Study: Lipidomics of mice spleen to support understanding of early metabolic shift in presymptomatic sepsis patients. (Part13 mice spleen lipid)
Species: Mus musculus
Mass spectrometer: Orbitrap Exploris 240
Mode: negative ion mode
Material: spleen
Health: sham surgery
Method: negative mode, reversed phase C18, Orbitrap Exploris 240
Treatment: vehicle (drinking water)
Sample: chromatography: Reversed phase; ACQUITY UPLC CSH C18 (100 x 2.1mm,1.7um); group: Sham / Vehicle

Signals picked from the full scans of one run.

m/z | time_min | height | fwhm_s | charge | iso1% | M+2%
853.135 | 5.77 | 1.5e5 | 5 | 1 | 73 | 92
990.027 | 5.77 | 1.5e5 | 5 | 1 | 64 | 51
303.939 | 5.77 | 1.5e5 | 40 | - | - | -
727.108 | 5.77 | 1.4e5 | 6 | - | - | -
880.151 | 5.77 | 1.4e5 | 5 | 1 | 73 | 72
884.055 | 5.77 | 1.4e5 | 20 | - | - | -
655.067 | 5.77 | 1.3e5 | 5 | 1 | 57 | 62
988.029 | 5.77 | 1.2e5 | 5 | 1 | 67 | -
944.020 | 5.78 | 2.6e5 | 5 | 1 | 82 | 60
829.980 | 5.78 | 1.3e5 | 7 | 1 | 64 | 62
952.138 | 5.82 | 1.4e5 | 7 | - | - | -
1038.078 | 5.83 | 5.5e5 | 6 | 1 | 94 | 88
929.132 | 5.83 | 5.4e5 | 7 | 1 | 77 | -
849.112 | 5.83 | 2.1e5 | 6 | 1 | 80 | 67
876.148 | 5.83 | 1.3e5 | 9 | 1 | 78 | 55
1020.018 | 5.84 | 9.9e5 | 5 | 1 | 67 | 58
1007.148 | 5.84 | 9.9e5 | 8 | 1 | 83 | -
1018.020 | 5.84 | 7.3e5 | 6 | 1 | 95 | -
931.130 | 5.84 | 6.1e5 | 7 | 1 | 60 | 49
956.151 | 5.84 | 5.3e5 | 7 | 1 | 93 | 85
1066.027 | 5.84 | 1.3e5 | 5 | 1 | 56 | 47
733.550 | 5.85 | 3.7e5 | 6 | 1 | 39 | 12
778.044 | 5.88 | 1.0e6 | 6 | 1 | 65 | 109
788.073 | 5.88 | 6.7e5 | 6 | 1 | 66 | 79
782.040 | 5.88 | 4.9e5 | 6 | 1 | 45 | 19
770.013 | 5.88 | 3.7e5 | 6 | 1 | 55 | 57
768.016 | 5.88 | 3.1e5 | 5 | 1 | 55 | -
798.102 | 5.89 | 1.9e5 | 5 | 1 | 40 | 35
859.533 | 5.90 | 6.0e5 | 7 | 1 | 52 | 15
808.513 | 5.92 | 5.7e5 | 9 | 1 | 55 | -
909.549 | 5.92 | 2.0e5 | 6 | - | - | -
939.161 | 5.94 | 3.3e5 | 6 | 1 | 79 | 73
758.497 | 5.95 | 3.9e5 | 8 | 1 | 66 | 18
341.049 | 5.95 | 3.0e5 | 47 | - | - | -
873.564 | 5.95 | 2.2e5 | 6 | - | - | -
910.553 | 5.95 | 1.4e5 | 5 | - | - | -
888.061 | 5.96 | 9.4e5 | 7 | 1 | 66 | 66
891.010 | 5.96 | 3.8e5 | 5 | 1 | 63 | 72
866.008 | 5.96 | 2.7e5 | 5 | 1 | 59 | -
802.122 | 5.96 | 2.5e5 | 7 | - | - | -
